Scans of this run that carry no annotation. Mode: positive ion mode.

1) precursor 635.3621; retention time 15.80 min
strong (>30%): 635.360
weak (<5%): 190.047 87.043 128.115 387.070 363.926 522.874 291.152 502.066 216.918 346.878 513.370 432.902 389.791 288.995 393.221 418.279 431.049 175.030 144.991 444.010 379.334

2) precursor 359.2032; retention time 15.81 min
strong (>30%): 359.202 252.036 205.032 195.971
medium (5-30%): 176.999 80.946 352.993 140.997 77.037 180.958 254.031 253.032 141.076 145.991 302.183 255.079 262.095 122.996 282.135 243.113 308.147 158.022

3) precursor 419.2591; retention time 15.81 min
strong (>30%): 419.260
medium (5-30%): 80.947 341.266 361.158 321.162 317.207 123.039 342.270 287.158 124.041 292.034 334.013 89.058 271.057 160.073 130.999 197.010 352.974 246.943 335.924 152.058 73.027

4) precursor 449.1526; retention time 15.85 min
strong (>30%): 236.071
medium (5-30%): 90.978 258.049 409.148 389.180 99.044 237.103 151.035 427.192 158.028 295.116 235.092 206.189 239.086 109.064 343.225 323.181 393.225 306.109 349.159 404.201 354.781

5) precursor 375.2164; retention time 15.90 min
strong (>30%): 375.216
medium (5-30%): 252.084 359.179 117.090 146.910 277.174 99.043 326.845 346.168 145.051 155.140 272.898 233.064 358.671 348.221 90.977 320.185 344.155 214.055 61.063
weak (<5%): 331.955 348.776

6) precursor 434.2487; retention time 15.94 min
strong (>30%): 434.247
medium (5-30%): 175.109 276.129 381.147 380.134 319.185 345.199 184.888 409.217 115.036 257.843 283.145 186.906 321.166 349.202
weak (<5%): 313.204 389.192 378.221 68.025 432.113 237.104 377.263

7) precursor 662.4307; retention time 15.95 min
strong (>30%): 199.132 200.137
medium (5-30%): 89.058 662.430 225.147 595.369 596.373 331.212 524.736 283.073 103.037 579.365 533.324 134.088 133.084 288.187 313.201 158.962 603.789 121.098 495.240 201.147

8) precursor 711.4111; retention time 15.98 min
strong (>30%): 711.411
weak (<5%): 145.085 518.835 80.948 559.144 649.147 403.419 667.158 704.835 90.974 576.564 406.901 576.321 337.116 619.637 518.227 373.994 648.622 676.763 648.870 576.358 668.611

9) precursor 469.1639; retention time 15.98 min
strong (>30%): 469.162
medium (5-30%): 89.058 140.030 94.036 215.126 110.029 250.983 337.158 451.028 133.980 214.912 360.708 169.047 186.081 177.114
weak (<5%): 279.855 219.133 184.068 371.207 208.935 396.216 278.090

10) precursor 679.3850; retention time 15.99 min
strong (>30%): 679.386
weak (<5%): 528.931 477.775 645.137 555.293 658.348 80.946 231.158 520.886 579.848 416.853 408.844 364.969 636.126 611.087 635.925 579.524 520.910 587.716 614.353 676.673 92.958

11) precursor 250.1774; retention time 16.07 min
strong (>30%): 250.175 86.068
medium (5-30%): 71.050 146.988 161.026 213.982 211.943 199.146 207.134 177.128 91.053 193.119 220.094 131.083
weak (<5%): 86.103 147.012 220.903 88.931 71.070 177.176

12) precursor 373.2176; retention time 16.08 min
strong (>30%): 373.216
medium (5-30%): 88.020 90.976 167.074 314.194 213.107 313.199 269.133 285.174 181.139 314.933
weak (<5%): 263.282 339.321 260.836

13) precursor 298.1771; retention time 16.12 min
strong (>30%): 84.958 106.904
medium (5-30%): 177.877 191.839 223.060 126.975 149.070 133.084 283.024 162.879 164.008 180.963 85.018 201.770 84.997 252.256 89.059
weak (<5%): 223.097 90.061 86.086

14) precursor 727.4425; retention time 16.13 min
strong (>30%): 727.441
medium (5-30%): 85.998 450.859 80.947
weak (<5%): 87.046 720.907 684.905 625.583 204.083 477.021 608.289 390.863 637.673 696.356 179.140 486.807 445.192 701.877 616.674 597.758 468.818 659.834

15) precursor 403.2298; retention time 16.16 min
strong (>30%): 403.230
medium (5-30%): 138.136 123.042 107.070 82.944 133.085 379.153 279.891 309.166 234.182 226.894 137.095 337.197 118.085 132.084 386.227 289.259
weak (<5%): 287.155 238.269 233.177 365.094 344.302

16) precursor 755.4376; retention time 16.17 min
strong (>30%): 755.438
medium (5-30%): 723.404
weak (<5%): 485.133 627.205 624.356 443.196 710.090 738.399 738.710 277.129 524.012 641.073 500.136 528.772 425.041 510.882 516.859 725.426 450.914 527.922 668.667 724.415

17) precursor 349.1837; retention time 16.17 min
strong (>30%): 349.183
medium (5-30%): 90.975 81.068 161.071 85.101 167.067 222.113 219.138 294.096 278.181 304.206 109.913 189.127
weak (<5%): 291.194 333.204 211.250 211.088 331.720 139.182 335.017 291.810 310.006

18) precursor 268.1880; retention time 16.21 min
strong (>30%): 141.051 155.067 250.176 108.083 251.179 122.946
medium (5-30%): 253.822 216.793 250.831 109.126 189.140 158.114 254.859

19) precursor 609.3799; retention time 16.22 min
strong (>30%): 609.380
medium (5-30%): 96.088 543.231 404.915 563.740
weak (<5%): 523.285 504.783 322.833 414.871 474.857 353.089 480.964 358.854 593.281 497.028 560.892 133.980 540.982 465.707 350.897 405.987 551.782

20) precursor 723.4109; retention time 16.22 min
strong (>30%): 723.409
medium (5-30%): 247.150 82.946 414.868 666.480 99.079
weak (<5%): 120.003 679.676 461.800 620.752 379.180 680.724 451.092 507.943 404.841 541.018 559.883 288.919 641.017 679.707 184.803 657.494

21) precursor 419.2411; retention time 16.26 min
strong (>30%): 419.242
medium (5-30%): 251.137 249.112 90.975 73.029 319.833 341.742 391.228 374.276 345.132 330.202 377.191 147.077 271.130 243.116 359.178 230.121 122.083 353.055 226.116 155.141 349.209

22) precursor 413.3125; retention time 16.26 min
strong (>30%): 218.151 219.152
medium (5-30%): 89.057 216.134 90.977 215.122 363.198 220.171 159.050 109.099 278.163 243.048 278.897 140.905 303.117
weak (<5%): 217.831 287.111 192.960 312.946 371.210

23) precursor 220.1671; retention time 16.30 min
strong (>30%): 149.023 220.163 122.097 131.915
medium (5-30%): 157.077 149.073

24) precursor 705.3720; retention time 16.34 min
strong (>30%): 637.384 638.387
medium (5-30%): 705.370 639.386
weak (<5%): 515.380

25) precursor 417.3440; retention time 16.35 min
strong (>30%): 220.167
medium (5-30%): 221.171

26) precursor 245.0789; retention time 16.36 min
strong (>30%): 236.132 84.079 140.151 97.066 101.060
medium (5-30%): 204.190 80.100 84.120 245.081 68.985
weak (<5%): 193.196

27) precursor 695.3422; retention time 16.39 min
strong (>30%): 695.341 637.384
medium (5-30%): 638.386 639.390 671.824 190.049 515.380

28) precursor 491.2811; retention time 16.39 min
strong (>30%): 491.280
weak (<5%): 220.931 327.675 208.085 206.093 335.187 433.252 160.112 369.658 318.142 446.078 282.134 317.121 489.140 364.384 335.342 369.115 369.370 481.552 489.340

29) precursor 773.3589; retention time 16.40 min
strong (>30%): 637.384 638.388
medium (5-30%): 639.384 705.368 706.378 773.353

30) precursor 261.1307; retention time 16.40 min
strong (>30%): 261.130 220.165
medium (5-30%): 221.169 182.087 111.042 102.090 190.086 198.049
weak (<5%): 155.997 235.059 88.077 220.222 156.012 103.064 220.744

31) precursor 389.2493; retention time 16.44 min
strong (>30%): 389.248 194.154 196.169 198.184
medium (5-30%): 197.171 100.076 129.068 166.055
weak (<5%): 219.099 327.170 349.127 324.102 163.109 349.106

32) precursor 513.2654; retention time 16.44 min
strong (>30%): 513.265
medium (5-30%): 447.143 117.053 123.041 493.268 186.085 198.157 341.130 377.305 472.190
weak (<5%): 508.374 452.076 133.916 419.407 333.910 420.255 293.714 470.147 134.089 233.842 372.357 446.228

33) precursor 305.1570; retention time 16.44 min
strong (>30%): 305.158
medium (5-30%): 201.161 103.122 266.163 144.136 159.113 80.020 290.183 233.111 220.152
weak (<5%): 247.285 270.243 125.969 266.322 71.084 201.212 266.236

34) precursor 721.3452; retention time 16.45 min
strong (>30%): 653.359 637.382 655.352 638.380 721.342
medium (5-30%): 654.357 206.023 190.047 147.100 673.304 690.276 656.353 649.124 700.350 654.457
weak (<5%): 640.382 639.387 689.416

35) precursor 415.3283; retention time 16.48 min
strong (>30%): 218.151 220.167
medium (5-30%): 221.169 219.154

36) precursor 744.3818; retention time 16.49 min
strong (>30%): 637.381 744.376 638.386
medium (5-30%): 659.362 660.367 515.381 704.403 106.947 657.746 661.375 689.369 639.390 653.353 255.158 699.301 659.298 673.550 726.279 642.357 714.535 673.596
weak (<5%): 106.977

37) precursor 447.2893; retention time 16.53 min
strong (>30%): 447.290
medium (5-30%): 220.072 133.086 208.066 395.315 387.214 189.042
weak (<5%): 89.058 330.160 395.160 226.948 327.678 117.986 415.204 205.082 425.737 203.847 418.288 403.248 227.121 321.185 221.168

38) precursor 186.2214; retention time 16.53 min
strong (>30%): 186.218 130.160 100.955
medium (5-30%): 100.075 123.048 86.093 60.936 180.085 101.956
weak (<5%): 123.070

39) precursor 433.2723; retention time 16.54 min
strong (>30%): 433.276
medium (5-30%): 327.179 183.059 408.231
weak (<5%): 265.139 83.007 229.006 310.148 155.069 129.070 309.173 170.108 214.120 318.174 320.171 220.165 403.238 115.074 199.091 269.124 380.169 133.085

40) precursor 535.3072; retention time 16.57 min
strong (>30%): 535.307
weak (<5%): 469.182 423.052 111.005 133.067 123.041 277.104 193.082 265.062 425.090 326.965 507.788 67.013 447.222 465.185 295.150 439.815 141.014 227.211 495.241 417.744 419.211

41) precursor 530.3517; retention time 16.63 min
strong (>30%): 143.106 144.110 89.058
medium (5-30%): 103.077 133.083 204.952 284.942 213.047 159.100 60.051 103.037 218.151 167.004
weak (<5%): 426.277 300.848 515.767

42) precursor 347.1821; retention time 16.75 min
strong (>30%): 347.181
medium (5-30%): 317.172 90.976 166.090 321.130 244.003 287.203 83.084 149.020 248.953 113.059 82.945 330.214
weak (<5%): 287.111 231.860 261.913 78.087 262.931 243.145 318.245 110.009

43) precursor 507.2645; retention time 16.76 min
strong (>30%): 119.067 441.251 371.795 314.846 89.058 287.860 324.896 85.062 315.878 403.232 437.180 396.203 256.086 302.891 463.249 270.205 436.965 315.860 281.822 229.065 255.081 363.214

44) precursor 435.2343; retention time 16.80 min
strong (>30%): 435.233
medium (5-30%): 389.191 305.122 186.913 189.042 323.179 84.079 133.084 363.168 391.258 255.134 221.116 80.022 315.187 80.947 165.050
weak (<5%): 177.085 246.855 245.113 377.186 331.137 300.985

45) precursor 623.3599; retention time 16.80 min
strong (>30%): 623.361
medium (5-30%): 284.907 560.754
weak (<5%): 288.921 504.014 432.168 89.058 266.221 429.858 340.998 210.115 608.426 511.056 352.889 496.123 297.161 339.178 488.676 382.912 520.790 337.064 511.803

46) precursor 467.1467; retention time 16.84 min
strong (>30%): 467.148 133.064 319.113 90.975 307.185
medium (5-30%): 302.076 131.069 211.093 320.115 435.236 129.985 337.193 203.036 293.175 349.191 234.113 233.154 243.097 200.100 411.994 229.052 237.103

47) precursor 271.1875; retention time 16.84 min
strong (>30%): 271.187 254.243 171.063 256.267
medium (5-30%): 88.074 168.866 106.085 195.151 70.064 170.994 156.887 161.130 212.944 232.140 153.903
weak (<5%): 254.321 161.169

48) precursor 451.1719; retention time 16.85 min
strong (>30%): 451.170
medium (5-30%): 183.062 351.141
weak (<5%): 430.699 395.167 395.183 164.050 90.979 170.047 147.099 338.805 421.246 87.042 215.128 396.163 163.069 406.046 246.939 303.119 317.092 422.244 362.851

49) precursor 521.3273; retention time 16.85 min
strong (>30%): 521.326
medium (5-30%): 323.678
weak (<5%): 301.170 504.338 449.250 370.716 464.203 139.015 421.181 393.184 133.099 459.260 471.258 385.844 241.145 96.924 80.946 309.986 489.263 376.821 478.054 478.247

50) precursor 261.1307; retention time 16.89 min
strong (>30%): 261.132
medium (5-30%): 85.065 145.032 210.100 84.961 174.099 230.111 106.072 189.019 177.126 204.887 116.961
weak (<5%): 257.834 89.969 204.903 85.104 106.099

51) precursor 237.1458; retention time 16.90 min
strong (>30%): 84.960 81.068 133.084 170.080 196.007
medium (5-30%): 203.083 81.093
weak (<5%): 85.001

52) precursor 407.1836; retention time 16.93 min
strong (>30%): 80.946 188.099 90.974 287.127 226.888 146.070 207.100 171.096 69.070 347.176 222.055 83.048 306.238 331.117 282.896 67.051 211.104 137.095 349.194 128.079 307.248 349.111

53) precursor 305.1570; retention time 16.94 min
strong (>30%): 305.156
medium (5-30%): 113.059 90.976 131.070 260.215 138.123 115.110 275.156 247.131 276.154
weak (<5%): 131.100 133.118 237.273 91.016

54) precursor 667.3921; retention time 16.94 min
strong (>30%): 392.876 533.790 623.862 398.896 549.315 587.339 601.319 336.926 80.947
medium (5-30%): 602.760 358.201 633.130 149.834 497.175 371.685 504.140 336.043 599.099 602.784 339.141 665.845 466.727

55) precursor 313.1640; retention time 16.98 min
strong (>30%): 121.064 87.044
medium (5-30%): 122.068 89.058 207.102 64.978
weak (<5%): 121.110 161.126 62.981 136.879

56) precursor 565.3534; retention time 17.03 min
strong (>30%): 565.352
medium (5-30%): 474.754 545.276 158.961 483.775 236.906 422.782 434.924
weak (<5%): 226.954 432.236 344.874 443.862 477.260 289.962 164.927 286.911 443.022 504.579 488.287 194.077 537.550 225.107

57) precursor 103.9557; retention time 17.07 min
strong (>30%): 62.982
medium (5-30%): 63.147

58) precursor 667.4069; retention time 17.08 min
strong (>30%): 667.416
medium (5-30%): 496.906 463.754 464.204
weak (<5%): 636.922 243.933 622.620 324.988 620.374 589.812 623.043 411.069 577.654 310.987 525.246 281.201 624.677 555.926 623.070 664.843 502.230 545.101

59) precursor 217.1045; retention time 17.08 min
strong (>30%): 158.151 83.086 84.079 111.042 80.947 122.960 217.101
medium (5-30%): 105.073 159.116 158.185 167.038 84.117

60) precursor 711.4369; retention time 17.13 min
strong (>30%): 711.436
medium (5-30%): 226.949 451.102 449.022 569.690 600.245 327.932
weak (<5%): 708.752 664.889 612.727 189.031 552.769 571.536 655.239 454.831 640.619 439.040 709.298 623.345 421.014 143.903 218.913

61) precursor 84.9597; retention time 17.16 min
strong (>30%): 84.957
medium (5-30%): 84.985 84.202

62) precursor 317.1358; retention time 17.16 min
strong (>30%): 317.134 256.261 80.048 123.040 279.174 70.028 148.988 168.872 261.146 232.062 178.032 226.077
medium (5-30%): 172.989 193.979 298.007 101.092 234.858 256.817 286.140 258.265 302.208 129.160

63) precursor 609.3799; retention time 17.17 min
strong (>30%): 609.381
medium (5-30%): 87.044 590.529 421.014 438.784 226.950 581.315
weak (<5%): 531.273 445.273 475.044 280.894 225.103 357.187 480.721 485.191 594.763 551.276 413.143 346.403 295.084 564.172 409.210

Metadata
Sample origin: Homo sapiens
MS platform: 6540 Q-TOF LC/MS
Sample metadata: time: 16 h; treatment: anti-CD3/CD28 antibodies; material: MAIT cells (CD161+ TCR Va7.2+), intracellular extract
Study: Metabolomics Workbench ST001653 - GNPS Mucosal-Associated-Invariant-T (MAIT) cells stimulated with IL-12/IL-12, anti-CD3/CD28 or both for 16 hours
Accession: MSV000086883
